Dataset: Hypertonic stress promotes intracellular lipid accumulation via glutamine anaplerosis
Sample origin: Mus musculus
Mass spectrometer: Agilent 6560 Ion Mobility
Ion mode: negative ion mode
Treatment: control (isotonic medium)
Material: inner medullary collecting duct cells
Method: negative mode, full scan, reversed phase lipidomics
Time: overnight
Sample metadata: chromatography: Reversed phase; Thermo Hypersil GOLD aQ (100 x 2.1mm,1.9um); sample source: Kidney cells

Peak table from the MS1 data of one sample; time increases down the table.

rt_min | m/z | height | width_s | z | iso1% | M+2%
19.25 | 665.0355 | 1.6e4 | 449 | - | - | -
19.25 | 1035.0655 | 9.8e3 | 392 | - | - | -
19.25 | 1121.0720 | 8.7e3 | 385 | - | - | -
19.25 | 257.1750 | 8.1e3 | 28 | - | - | -
19.26 | 435.0132 | 1.6e4 | 450 | - | - | -
19.26 | 337.0076 | 1.4e4 | 6 | - | - | -
19.26 | 266.9985 | 1.2e4 | 23 | - | - | -
19.26 | 127.0399 | 8.4e3 | 5 | - | - | -
19.26 | 202.9940 | 8.0e3 | 27 | - | - | -
19.28 | 841.0496 | 1.3e4 | 444 | - | - | -
19.30 | 1069.0695 | 1.0e4 | 394 | - | - | -
19.31 | 329.0043 | 1.4e4 | 411 | - | - | -
19.33 | 633.0323 | 1.6e4 | 450 | - | - | -
19.33 | 567.0249 | 1.4e4 | 450 | - | - | -
19.33 | 1025.0655 | 1.1e4 | 375 | - | - | -
19.35 | 231.0034 | 1.3e4 | 66 | - | - | -
19.35 | 1049.0657 | 1.0e4 | 431 | - | - | -
19.36 | 371.0093 | 1.7e4 | 447 | - | - | -
19.36 | 717.0411 | 1.4e4 | 489 | - | - | -
19.36 | 823.0476 | 1.3e4 | 449 | - | - | -
19.36 | 292.9964 | 1.2e4 | 18 | - | - | -
19.38 | 242.9912 | 1.7e4 | 24 | - | - | -
19.38 | 255.0056 | 1.2e4 | 11 | - | - | -
19.38 | 1089.0674 | 9.3e3 | 407 | - | - | -
19.40 | 283.0032 | 1.5e4 | 76 | - | - | -
19.40 | 899.0556 | 1.2e4 | 484 | - | - | -
19.40 | 222.9987 | 1.0e4 | 200 | - | - | -
19.41 | 369.0042 | 1.8e4 | 85 | - | - | -
19.41 | 367.0088 | 1.6e4 | 447 | - | - | -
19.41 | 337.0081 | 1.4e4 | 26 | - | - | -
19.41 | 244.9958 | 1.3e4 | 5 | - | - | -
19.41 | 205.0064 | 8.5e3 | 14 | - | - | -
19.43 | 299.1494 | 8.0e3 | 25 | - | - | -
19.43 | 489.2712 | 8.0e3 | 5 | - | - | -
19.45 | 655.0347 | 1.5e4 | 451 | - | - | -
19.45 | 293.0003 | 1.3e4 | 11 | - | - | -
19.45 | 1059.0654 | 9.9e3 | 381 | - | - | -
19.46 | 241.0073 | 1.5e4 | 72 | - | - | -
19.46 | 271.0030 | 1.3e4 | 32 | - | - | -
19.46 | 265.0079 | 1.1e4 | 15 | - | - | -
19.46 | 313.2377 | 8.7e3 | 136 | - | - | -
19.46 | 243.1226 | 8.1e3 | 7 | - | - | -
19.48 | 273.0148 | 1.2e4 | 11 | - | - | -
19.49 | 266.9877 | 1.2e4 | 18 | - | - | -
19.49 | 971.0586 | 1.1e4 | 436 | - | - | -
19.49 | 111.0450 | 8.6e3 | 92 | - | - | -
19.51 | 451.0160 | 1.7e4 | 446 | - | - | -
19.53 | 246.9998 | 1.5e4 | 293 | - | - | -
19.53 | 245.0017 | 1.3e4 | 19 | - | - | -
19.53 | 206.9884 | 8.8e3 | 9 | - | - | -
19.54 | 661.0345 | 1.5e4 | 446 | - | - | -
19.54 | 295.0016 | 1.5e4 | 256 | - | - | -
19.54 | 264.9956 | 1.4e4 | 15 | - | - | -
19.56 | 304.9972 | 1.4e4 | 31 | - | - | -
19.56 | 305.0203 | 1.2e4 | 31 | - | - | -
19.59 | 170.9875 | 8.6e3 | 62 | - | - | -
19.61 | 317.1596 | 8.1e3 | 44 | - | - | -
19.63 | 270.9968 | 1.3e4 | 16 | - | - | -
19.63 | 271.0164 | 9.8e3 | 11 | - | - | -
19.63 | 154.9926 | 8.5e3 | 14 | - | - | -
19.63 | 127.0397 | 8.4e3 | 18 | - | - | -
19.64 | 673.0359 | 1.4e4 | 445 | - | - | -
19.64 | 200.9990 | 7.6e3 | 20 | - | - | -
19.66 | 266.9972 | 1.2e4 | 9 | - | - | -
19.66 | 903.0554 | 1.2e4 | 496 | - | - | -
19.66 | 1153.0759 | 8.0e3 | 198 | - | - | -
19.68 | 230.9873 | 1.4e4 | 66 | - | - | -
19.68 | 303.0035 | 1.3e4 | 33 | - | - | -
19.68 | 1179.0770 | 7.9e3 | 160 | - | - | -
19.74 | 305.0049 | 1.3e4 | 7 | - | - | -
19.74 | 369.0339 | 1.2e4 | 27 | - | - | -
19.76 | 351.0067 | 2.2e4 | 447 | - | - | -
19.76 | 1107.0706 | 8.9e3 | 379 | - | - | -
19.76 | 1177.0763 | 8.8e3 | 162 | - | - | -
19.76 | 299.1493 | 8.4e3 | 21 | - | - | -
19.76 | 431.2274 | 7.7e3 | 39 | - | - | -
19.78 | 337.0278 | 1.2e4 | 13 | - | - | -
19.78 | 260.9992 | 1.1e4 | 107 | - | - | -
19.78 | 202.9941 | 7.9e3 | 7 | - | - | -
19.79 | 325.0011 | 1.6e4 | 421 | - | - | -
19.79 | 254.9871 | 1.5e4 | 34 | - | - | -
19.79 | 255.0025 | 1.1e4 | 9 | - | - | -
19.79 | 1125.0738 | 9.4e3 | 336 | - | - | -
19.81 | 336.9994 | 1.6e4 | 30 | - | - | -
19.81 | 503.0198 | 1.5e4 | 443 | - | - | -
19.81 | 264.9910 | 1.4e4 | 52 | - | - | -
19.83 | 1029.0636 | 1.1e4 | 428 | - | - | -
19.84 | 285.0004 | 1.5e4 | 225 | - | - | -
19.84 | 244.9960 | 1.4e4 | 24 | - | - | -
19.84 | 207.0043 | 9.7e3 | 69 | - | - | -
19.84 | 257.1751 | 7.8e3 | 26 | - | - | -
19.86 | 315.0047 | 1.3e4 | 34 | - | - | -
19.86 | 429.0140 | 1.2e4 | 11 | - | - | -
19.86 | 266.9985 | 1.2e4 | 35 | - | - | -
19.86 | 373.1857 | 8.1e3 | 39 | - | - | -
19.86 | 357.1897 | 8.0e3 | 69 | - | - | -
19.88 | 387.0142 | 1.7e4 | 290 | - | - | -
19.88 | 190.9943 | 8.6e3 | 10 | - | - | -
19.89 | 239.0111 | 8.3e3 | 16 | - | - | -
19.91 | 273.0086 | 1.5e4 | 86 | - | - | -
